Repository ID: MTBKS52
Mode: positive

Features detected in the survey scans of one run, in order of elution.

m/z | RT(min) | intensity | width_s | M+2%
215.019 | 1.53 | 4.3e1 | 6 | -
157.018 | 1.53 | 4.2e1 | 5 | -
263.959 | 1.53 | 3.7e1 | 5 | -
287.981 | 1.53 | 3.3e1 | 9 | -
335.954 | 1.53 | 3.2e1 | 7 | -
492.905 | 1.53 | 1.6e1 | 6 | -
201.960 | 1.54 | 4.6e1 | 5 | -
391.991 | 1.54 | 2.3e1 | 4 | -
123.050 | 1.55 | 2.9e1 | 5 | -
436.993 | 1.55 | 1.7e1 | 6 | -
201.962 | 1.56 | 3.5e1 | 3 | -
289.987 | 1.57 | 1.5e1 | 5 | -
406.146 | 1.58 | 1.0e1 | 4 | -
128.955 | 1.62 | 4.1e1 | 8 | -
166.075 | 1.63 | 1.3e1 | 2 | -
130.052 | 1.64 | 3.4e1 | 10 | -
143.963 | 1.64 | 2.0e1 | 17 | -
293.579 | 1.65 | 1.1e1 | 6 | -
361.966 | 1.66 | 1.0e1 | 5 | -
135.952 | 1.66 | 9.5e0 | 4 | -
130.971 | 1.67 | 3.5e1 | 14 | -
348.075 | 1.67 | 1.9e1 | 5 | -
337.095 | 1.67 | 4.1e1 | 6 | -
228.972 | 1.68 | 2.6e1 | 5 | -
256.965 | 1.68 | 1.5e1 | 5 | -
147.044 | 1.70 | 1.2e1 | 3 | -
159.967 | 1.70 | 1.1e1 | 4 | -
186.963 | 1.72 | 1.9e1 | 4 | -
139.004 | 1.73 | 1.7e1 | 5 | -
158.011 | 1.73 | 1.2e1 | 5 | -
170.087 | 1.74 | 2.3e1 | 5 | -
128.956 | 1.75 | 3.0e1 | 7 | -
143.965 | 1.75 | 2.2e1 | 5 | -
111.008 | 1.76 | 1.2e1 | 3 | -
292.144 | 1.77 | 2.3e1 | 3 | -
186.958 | 1.77 | 2.1e1 | 4 | -
143.037 | 1.77 | 1.5e1 | 4 | -
127.041 | 1.77 | 1.4e1 | 4 | -
124.053 | 1.78 | 2.8e1 | 5 | -
305.973 | 1.78 | 1.6e1 | 8 | -
152.056 | 1.78 | 1.3e1 | 4 | -
166.064 | 1.78 | 3.5e1 | 5 | -
121.069 | 1.78 | 2.3e1 | 6 | -
158.004 | 1.78 | 1.4e1 | 4 | -
130.056 | 1.79 | 3.5e1 | 5 | -
538.134 | 1.79 | 1.8e1 | 3 | -
697.103 | 1.79 | 1.2e1 | 4 | -
514.136 | 1.80 | 3.5e1 | 3 | -
130.053 | 1.80 | 3.2e1 | 6 | -
385.092 | 1.80 | 2.3e1 | 3 | -
229.164 | 1.80 | 2.2e1 | 3 | -
184.997 | 1.81 | 1.2e1 | 5 | -
114.974 | 1.81 | 1.2e1 | 6 | -
186.965 | 1.82 | 2.3e1 | 4 | -
113.038 | 1.84 | 4.6e1 | 5 | -
114.976 | 1.84 | 1.4e1 | 6 | -
115.967 | 1.86 | 1.4e1 | 10 | -
612.086 | 1.86 | 1.3e1 | 3 | -
205.126 | 1.86 | 1.2e1 | 3 | -
119.051 | 1.87 | 4.6e1 | 4 | -
189.961 | 1.88 | 4.7e1 | 4 | -
298.567 | 1.88 | 1.2e1 | 3 | -
319.987 | 1.88 | 1.2e1 | 6 | -
148.062 | 1.88 | 9.7e0 | 5 | -
213.987 | 1.89 | 2.7e1 | 4 | -
229.163 | 1.89 | 2.2e1 | 4 | -
172.958 | 1.89 | 1.1e1 | 5 | -
113.968 | 1.90 | 4.9e1 | 15 | -
233.153 | 1.91 | 2.0e1 | 2 | -
142.055 | 1.91 | 1.3e1 | 3 | -
169.020 | 1.92 | 2.7e1 | 4 | -
189.132 | 1.92 | 2.6e1 | 2 | -
260.160 | 1.96 | 2.3e1 | 4 | -
186.960 | 1.98 | 2.1e1 | 6 | -
112.961 | 1.98 | 1.1e1 | 6 | -
145.935 | 1.99 | 1.6e1 | 10 | -
702.157 | 2.00 | 1.1e1 | 4 | -
307.082 | 2.00 | 2.0e1 | 3 | -
165.060 | 2.00 | 1.4e1 | 2 | -
193.132 | 2.03 | 1.2e1 | 3 | -
116.071 | 2.06 | 1.3e1 | 2 | -
158.010 | 2.07 | 2.0e1 | 7 | -
136.074 | 2.07 | 1.1e1 | 3 | -
114.978 | 2.09 | 1.3e1 | 5 | -
261.152 | 2.10 | 3.4e1 | 3 | -
204.993 | 2.11 | 1.0e1 | 3 | -
112.961 | 2.11 | 9.4e0 | 5 | -
115.966 | 2.13 | 1.0e1 | 5 | -
143.965 | 2.15 | 1.4e1 | 4 | -
182.968 | 2.16 | 1.5e1 | 4 | -
102.017 | 2.16 | 9.1e0 | 4 | -
150.061 | 2.22 | 2.3e1 | 3 | -
117.940 | 2.23 | 1.2e1 | 5 | -
166.093 | 2.23 | 9.3e0 | 7 | -
112.961 | 2.24 | 1.1e1 | 6 | -
128.955 | 2.27 | 4.7e1 | 33 | -
140.049 | 2.30 | 1.1e1 | 5 | -
102.020 | 2.31 | 1.1e1 | 4 | -
100.508 | 2.32 | 1.1e1 | 3 | -
158.007 | 2.33 | 2.0e1 | 12 | -
203.057 | 2.33 | 1.2e1 | 5 | -
112.016 | 2.33 | 1.2e1 | 3 | -
117.937 | 2.34 | 9.7e0 | 11 | -
114.976 | 2.36 | 1.9e1 | 3 | -
112.962 | 2.36 | 1.9e1 | 6 | -
297.110 | 2.37 | 1.7e1 | 4 | -
145.933 | 2.39 | 1.4e1 | 6 | -
145.958 | 2.44 | 1.0e1 | 4 | -
114.970 | 2.44 | 1.6e1 | 3 | -
187.067 | 2.44 | 1.6e1 | 3 | -
186.965 | 2.45 | 3.2e1 | 5 | -
247.136 | 2.46 | 5.2e1 | 3 | -
288.201 | 2.49 | 9.9e0 | 3 | -
215.141 | 2.49 | 1.1e1 | 4 | -
247.967 | 2.51 | 4.1e1 | 3 | -
189.961 | 2.51 | 3.2e1 | 3 | -
159.970 | 2.51 | 1.2e1 | 4 | -
115.966 | 2.53 | 1.1e1 | 3 | -
149.065 | 2.54 | 4.7e1 | 4 | -
103.058 | 2.55 | 4.7e1 | 2 | -
107.052 | 2.55 | 3.2e1 | 2 | -
143.962 | 2.57 | 1.1e1 | 2 | -
100.077 | 2.58 | 1.1e1 | 4 | -
186.962 | 2.59 | 3.2e1 | 9 | -
137.064 | 2.59 | 3.0e1 | 3 | -
112.958 | 2.59 | 1.3e1 | 4 | -
368.100 | 2.60 | 4.4e1 | 3 | -
115.968 | 2.62 | 1.3e1 | 8 | -
117.937 | 2.62 | 1.3e1 | 7 | -
111.988 | 2.62 | 1.2e1 | 4 | -
111.022 | 2.63 | 2.5e1 | 11 | -
308.088 | 2.64 | 1.6e1 | 4 | -
155.037 | 2.65 | 2.3e1 | 3 | -
156.972 | 2.66 | 1.1e1 | 4 | -
102.017 | 2.66 | 1.0e1 | 7 | -
112.016 | 2.66 | 1.0e1 | 6 | -
111.986 | 2.70 | 1.4e1 | 3 | -
110.019 | 2.70 | 9.7e0 | 8 | -
404.158 | 2.71 | 4.2e1 | 2 | -
405.150 | 2.72 | 1.2e1 | 3 | -
143.962 | 2.72 | 1.1e1 | 3 | -
186.963 | 2.73 | 3.6e1 | 8 | -
173.129 | 2.74 | 1.5e1 | 3 | -
201.125 | 2.74 | 1.0e1 | 4 | -
113.965 | 2.76 | 5.1e1 | 5 | -
130.012 | 2.76 | 1.3e1 | 5 | -
158.009 | 2.77 | 2.4e1 | 6 | -
114.969 | 2.77 | 1.0e1 | 5 | -
111.021 | 2.77 | 2.2e1 | 9 | -
141.965 | 2.78 | 4.6e1 | 12 | -
260.164 | 2.78 | 2.2e1 | 2 | -
112.019 | 2.79 | 1.4e1 | 11 | -
102.013 | 2.81 | 1.1e1 | 2 | -
159.974 | 2.81 | 1.0e1 | 3 | -
112.964 | 2.82 | 1.6e1 | 5 | -
186.960 | 2.86 | 3.6e1 | 7 | -
132.108 | 2.86 | 2.0e1 | 2 | -
159.969 | 2.86 | 1.1e1 | 3 | -
115.970 | 2.86 | 1.0e1 | 8 | -
111.024 | 2.87 | 3.1e1 | 9 | -
145.933 | 2.91 | 1.4e1 | 17 | -
102.096 | 2.92 | 1.1e1 | 4 | -
171.998 | 2.92 | 1.1e1 | 5 | -
169.985 | 2.92 | 1.0e1 | 3 | -
319.147 | 2.93 | 3.8e1 | 3 | -
243.135 | 2.93 | 2.7e1 | 5 | -
135.103 | 2.93 | 1.9e1 | 3 | -
335.121 | 2.93 | 1.1e1 | 4 | -
186.964 | 2.94 | 3.3e1 | 3 | -
114.976 | 2.94 | 1.2e1 | 8 | -
145.937 | 2.97 | 1.7e1 | 6 | -
158.006 | 2.99 | 2.4e1 | 5 | -
111.987 | 2.99 | 1.3e1 | 7 | -
130.014 | 2.99 | 1.2e1 | 3 | -
115.967 | 3.00 | 1.4e1 | 5 | -
114.972 | 3.03 | 1.3e1 | 5 | -
154.997 | 3.04 | 1.0e1 | 6 | -
158.009 | 3.04 | 1.8e1 | 5 | -
198.000 | 3.07 | 1.4e1 | 4 | -
231.177 | 3.09 | 4.5e1 | 3 | -
182.973 | 3.09 | 1.5e1 | 6 | -
159.970 | 3.09 | 1.0e1 | 6 | -
141.964 | 3.10 | 4.5e1 | 27 | -
229.159 | 3.10 | 3.1e1 | 4 | -
186.964 | 3.11 | 3.6e1 | 4 | -
394.173 | 3.13 | 1.6e1 | 3 | -
115.969 | 3.13 | 1.5e1 | 4 | -
156.971 | 3.13 | 1.4e1 | 4 | -
112.019 | 3.14 | 1.5e1 | 11 | -
111.982 | 3.15 | 1.4e1 | 5 | -
146.066 | 3.19 | 3.6e1 | 3 | -
158.007 | 3.19 | 2.4e1 | 6 | -
159.094 | 3.20 | 2.7e1 | 2 | -
114.972 | 3.20 | 1.1e1 | 7 | -
192.070 | 3.21 | 1.9e1 | 5 | -
307.176 | 3.22 | 4.5e1 | 5 | -
159.969 | 3.26 | 1.0e1 | 5 | -
158.009 | 3.26 | 2.1e1 | 4 | -
110.020 | 3.29 | 1.3e1 | 17 | -
420.146 | 3.30 | 1.5e1 | 3 | -
